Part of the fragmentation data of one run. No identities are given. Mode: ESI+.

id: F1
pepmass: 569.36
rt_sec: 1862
mzs: [210.87, 237.11, 263.28, 336.10, 354.70, 355.35, 413.10, 423.18, 438.22, 441.64, 451.82, 460.89, 465.21, 466.24, 473.27, 475.08, 479.58, 496.55, 501.90, 507.08, 508.23, 509.22, 535.22, 538.44, 539.25, 540.17, 567.31, 569.25]
intensities: [2, 3, 2, 3, 2, 3, 8, 2, 2, 3, 4, 3, 22, 3, 8, 2, 7, 8, 5, 16, 3, 9, 3, 3, 11, 4, 5, 100]

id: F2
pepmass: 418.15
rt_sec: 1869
mzs: [132.92, 150.94, 158.97, 194.03, 194.88, 195.96, 199.16, 234.12, 248.17, 259.92, 275.93, 282.95, 288.13, 300.94, 357.97, 374.80, 400.08, 418.32]
intensities: [14, 3, 6, 16, 3, 3, 3, 5, 3, 3, 4, 3, 6, 18, 3, 6, 100, 27]

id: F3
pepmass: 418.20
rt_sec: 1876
mzs: [130.94, 132.84, 182.07, 188.98, 193.09, 193.96, 234.01, 276.08, 283.14, 300.91, 400.11, 418.22]
intensities: [4, 5, 3, 4, 3, 7, 6, 3, 4, 10, 100, 22]

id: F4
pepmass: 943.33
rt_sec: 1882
mzs: [281.05, 548.94, 571.14, 586.11, 589.02, 593.11, 614.81, 620.91, 629.84, 647.04, 664.94, 666.12, 685.21, 694.61, 762.17, 768.96, 777.28, 800.16, 853.76, 873.21, 883.01, 887.98, 888.61, 897.98, 910.66, 912.29, 924.16, 943.09]
intensities: [6, 12, 7, 8, 4, 7, 4, 4, 9, 25, 100, 17, 4, 7, 5, 7, 12, 10, 5, 6, 7, 3, 4, 11, 8, 17, 9, 26]

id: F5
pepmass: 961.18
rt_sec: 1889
mzs: [324.48, 478.97, 492.79, 509.23, 551.08, 556.97, 581.51, 591.44, 656.31, 659.17, 660.17, 713.23, 733.15, 763.32, 765.35, 786.24, 794.33, 799.33, 853.29, 867.89, 871.02, 891.75, 903.49, 942.13, 943.06, 945.24, 946.41, 961.43]
intensities: [3, 2, 2, 3, 3, 2, 7, 4, 4, 15, 12, 2, 4, 6, 3, 2, 3, 3, 5, 2, 3, 2, 4, 7, 5, 3, 2, 100]

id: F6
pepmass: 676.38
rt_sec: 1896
mzs: [326.53, 377.03, 434.03, 435.05, 452.08, 462.34, 464.14, 501.65, 548.15, 548.95, 567.14, 589.73, 613.09, 634.07, 644.25, 646.20, 659.44, 676.22]
intensities: [2, 1, 16, 2, 3, 1, 1, 1, 9, 1, 1, 1, 1, 1, 1, 1, 1, 100]

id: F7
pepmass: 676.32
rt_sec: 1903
mzs: [267.85, 305.13, 326.27, 434.11, 435.18, 446.17, 507.93, 548.05, 549.06, 588.22, 616.34, 632.95, 640.27, 656.85, 674.49, 676.26]
intensities: [1, 1, 3, 3, 2, 1, 1, 8, 2, 1, 1, 1, 1, 2, 4, 100]

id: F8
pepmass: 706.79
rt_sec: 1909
mzs: [272.97, 293.07, 314.23, 341.20, 354.94, 358.74, 372.96, 379.86, 381.93, 413.31, 415.32, 426.88, 432.79, 435.51, 438.13, 506.41, 539.13, 539.96, 548.94, 567.28, 570.10, 579.87, 592.06, 604.31, 646.26, 660.79, 691.29, 692.29]
intensities: [13, 33, 14, 58, 13, 12, 25, 20, 22, 22, 31, 59, 34, 13, 16, 20, 18, 50, 43, 16, 18, 100, 18, 15, 11, 12, 41, 19]

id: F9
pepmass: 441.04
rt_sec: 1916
mzs: [178.99, 183.44, 251.02, 280.95, 322.86, 369.01, 411.15]
intensities: [13, 5, 100, 25, 34, 96, 20]

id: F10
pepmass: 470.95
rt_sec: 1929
mzs: [171.79, 230.85, 267.57, 285.43, 306.80, 308.73, 309.68, 318.96, 394.78, 470.87]
intensities: [40, 10, 4, 3, 7, 98, 3, 4, 11, 100]

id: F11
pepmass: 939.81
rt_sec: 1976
mzs: [310.11, 385.31, 518.33, 546.78, 556.54, 592.68, 597.76, 603.02, 646.12, 650.38, 684.34, 696.33, 721.04, 723.58, 727.21, 738.85, 764.56, 767.22, 803.05, 819.91, 847.15, 865.38, 883.71, 893.10, 921.09, 938.05, 939.87]
intensities: [20, 9, 13, 19, 30, 14, 23, 26, 18, 36, 21, 11, 9, 16, 45, 5, 19, 8, 28, 6, 23, 8, 22, 17, 29, 81, 100]

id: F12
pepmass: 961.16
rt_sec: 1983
mzs: [411.17, 466.82, 542.18, 557.19, 575.36, 585.97, 589.51, 599.85, 614.12, 659.36, 660.33, 715.58, 748.34, 779.89, 787.15, 819.65, 825.17, 827.18, 883.18, 901.62, 913.89, 924.05, 930.32, 931.60, 933.24, 944.24, 945.49, 961.47]
intensities: [7, 7, 7, 8, 7, 11, 15, 10, 38, 43, 26, 22, 7, 7, 16, 12, 34, 7, 10, 9, 8, 9, 13, 26, 8, 8, 38, 100]

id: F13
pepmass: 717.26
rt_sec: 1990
mzs: [214.94, 296.86, 304.29, 368.95, 371.15, 384.79, 387.28, 527.31, 543.49, 544.17, 585.01, 589.85, 660.34, 661.64, 699.16, 702.26, 717.16]
intensities: [7, 7, 35, 17, 18, 14, 14, 6, 20, 100, 7, 8, 15, 47, 4, 6, 72]

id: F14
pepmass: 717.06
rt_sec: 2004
mzs: [214.19, 298.98, 304.18, 343.46, 371.16, 387.06, 423.68, 490.65, 504.95, 544.15, 568.18, 571.59, 613.84, 647.46, 653.19, 662.33, 669.37, 687.10, 700.51, 701.17, 717.28]
intensities: [27, 9, 5, 5, 52, 26, 11, 4, 6, 100, 10, 6, 4, 19, 9, 6, 10, 6, 6, 4, 37]

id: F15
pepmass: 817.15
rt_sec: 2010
mzs: [294.89, 358.44, 370.80, 430.93, 437.42, 449.76, 468.35, 469.80, 537.79, 572.13, 592.74, 602.08, 642.26, 643.22, 644.95, 669.34, 683.83, 689.32, 696.29, 716.99, 741.30, 748.76, 756.62, 759.00, 760.27, 784.37, 803.35, 817.19]
intensities: [13, 25, 15, 12, 19, 18, 20, 23, 12, 16, 14, 11, 35, 30, 22, 49, 35, 12, 9, 8, 38, 65, 17, 14, 6, 100, 13, 91]

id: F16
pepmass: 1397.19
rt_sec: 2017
mzs: [549.13, 715.00, 848.44, 868.03, 992.61, 1029.63, 1046.33, 1049.47, 1051.44, 1067.22, 1129.06, 1274.53, 1275.25, 1276.80, 1286.49, 1301.98, 1306.11, 1340.69, 1353.97, 1365.55, 1378.82, 1381.44, 1397.50]
intensities: [33, 93, 20, 91, 19, 14, 26, 52, 6, 20, 28, 29, 100, 26, 49, 28, 93, 49, 21, 36, 49, 11, 51]

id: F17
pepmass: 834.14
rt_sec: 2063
mzs: [396.92, 429.00, 519.06, 566.00, 569.43, 575.14, 606.53, 610.81, 612.11, 618.53, 619.48, 620.16, 663.72, 685.75, 745.01, 770.38, 775.37, 788.48, 793.03, 795.03, 797.65, 801.23, 802.99, 815.37, 816.56, 818.63, 819.65, 834.40]
intensities: [23, 15, 41, 17, 41, 18, 13, 93, 33, 25, 12, 53, 12, 24, 36, 22, 15, 13, 20, 97, 100, 32, 16, 37, 13, 23, 46, 29]

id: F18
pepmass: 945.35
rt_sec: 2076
mzs: [371.25, 386.93, 540.06, 558.16, 569.84, 572.78, 597.91, 598.94, 603.01, 623.84, 629.84, 648.88, 664.91, 665.87, 667.01, 668.09, 690.48, 771.18, 772.28, 798.12, 898.22, 908.66, 913.41, 914.37, 917.62, 928.99, 930.36, 945.32]
intensities: [26, 51, 19, 17, 18, 17, 27, 38, 15, 14, 17, 50, 47, 100, 79, 29, 18, 55, 69, 22, 12, 12, 56, 65, 21, 36, 28, 53]

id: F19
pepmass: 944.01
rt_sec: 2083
mzs: [362.20, 571.27, 586.17, 595.99, 597.17, 598.21, 620.19, 621.09, 646.89, 664.94, 665.96, 677.51, 770.12, 771.18, 772.33, 777.16, 880.21, 885.48, 886.78, 887.41, 910.92, 913.16, 914.05, 925.20, 926.73, 928.45, 941.85, 944.25]
intensities: [6, 11, 5, 5, 6, 12, 7, 11, 7, 100, 61, 11, 7, 11, 7, 6, 6, 14, 5, 7, 7, 7, 14, 7, 21, 27, 7, 7]

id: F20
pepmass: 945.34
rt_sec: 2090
mzs: [356.63, 373.19, 386.96, 425.16, 426.24, 559.29, 583.20, 598.22, 621.06, 623.08, 647.12, 665.10, 666.05, 666.97, 667.98, 705.79, 771.14, 772.12, 796.63, 885.27, 899.24, 911.82, 914.21, 915.33, 929.43, 930.29, 931.30, 945.25]
intensities: [11, 6, 27, 13, 6, 12, 8, 7, 6, 8, 7, 24, 17, 100, 16, 19, 57, 27, 6, 10, 25, 6, 15, 17, 15, 33, 9, 52]

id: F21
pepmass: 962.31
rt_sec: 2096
mzs: [357.97, 580.04, 583.89, 587.87, 593.48, 600.24, 615.79, 635.63, 636.26, 641.07, 659.15, 674.69, 773.09, 790.20, 797.71, 811.32, 845.23, 875.68, 899.44, 902.34, 905.20, 917.28, 931.49, 944.41, 945.44, 946.45, 947.36, 962.34]
intensities: [11, 18, 10, 18, 16, 9, 27, 13, 8, 11, 51, 8, 8, 26, 22, 13, 14, 8, 15, 21, 9, 10, 17, 16, 40, 9, 9, 100]

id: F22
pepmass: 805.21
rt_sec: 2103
mzs: [351.98, 489.13, 501.66, 614.99, 728.17, 759.23, 760.10, 805.18]
intensities: [9, 4, 3, 3, 100, 13, 74, 15]

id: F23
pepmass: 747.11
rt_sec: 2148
mzs: [396.99, 414.99, 569.03, 574.96, 711.19]
intensities: [19, 11, 100, 23, 3]

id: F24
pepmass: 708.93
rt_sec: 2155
mzs: [301.52, 343.07, 375.03, 381.64, 383.33, 415.52, 426.81, 434.70, 465.75, 466.98, 479.83, 509.99, 541.96]
intensities: [4, 17, 3, 4, 19, 5, 100, 4, 5, 50, 4, 9, 13]

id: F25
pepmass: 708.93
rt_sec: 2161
mzs: [337.63, 343.01, 375.07, 382.80, 383.51, 394.82, 426.80, 434.78, 435.40, 465.80, 466.55, 467.19, 509.96, 541.84, 581.53]
intensities: [3, 11, 4, 11, 18, 4, 100, 4, 5, 4, 16, 26, 7, 7, 3]

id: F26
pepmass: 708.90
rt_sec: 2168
mzs: [337.58, 343.01, 375.03, 382.69, 383.53, 415.22, 426.82, 435.30, 465.52, 467.00, 479.99, 509.97, 541.86, 582.20]
intensities: [4, 14, 5, 6, 22, 3, 100, 10, 3, 47, 3, 6, 10, 3]

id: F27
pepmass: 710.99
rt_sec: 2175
mzs: [343.02, 344.06, 345.05, 383.44, 384.41, 385.48, 396.89, 426.81, 427.84, 428.81, 435.55, 436.74, 437.40, 467.09, 468.23, 469.08, 509.95, 511.00, 512.01, 542.73, 543.83, 583.31]
intensities: [11, 4, 14, 14, 9, 18, 6, 23, 28, 100, 4, 7, 4, 18, 23, 51, 4, 4, 5, 5, 9, 4]

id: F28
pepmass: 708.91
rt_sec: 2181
mzs: [343.01, 374.98, 382.35, 383.39, 394.91, 426.79, 435.13, 466.90, 510.04, 541.78, 582.06]
intensities: [12, 5, 3, 23, 5, 100, 8, 45, 6, 10, 3]

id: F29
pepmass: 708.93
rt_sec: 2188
mzs: [343.05, 375.01, 382.14, 382.82, 383.51, 415.19, 426.79, 435.34, 466.62, 467.24, 509.95, 541.90]
intensities: [11, 5, 3, 5, 21, 3, 100, 6, 14, 25, 7, 8]

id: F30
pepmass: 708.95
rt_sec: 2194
mzs: [343.06, 374.90, 383.32, 426.80, 435.30, 465.39, 466.96, 510.02, 541.87]
intensities: [12, 5, 23, 100, 6, 3, 45, 8, 12]

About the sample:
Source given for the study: six distinct collections of cyanobacteria
MS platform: LCQ Classic
Preparation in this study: Cyanobacterial extracts fractionated into nine fractions by polarity; LC-MS/MS on an LCQ Classic.
Run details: fraction: D
Project: Molecular networking as a dereplication strategy-Figure 3
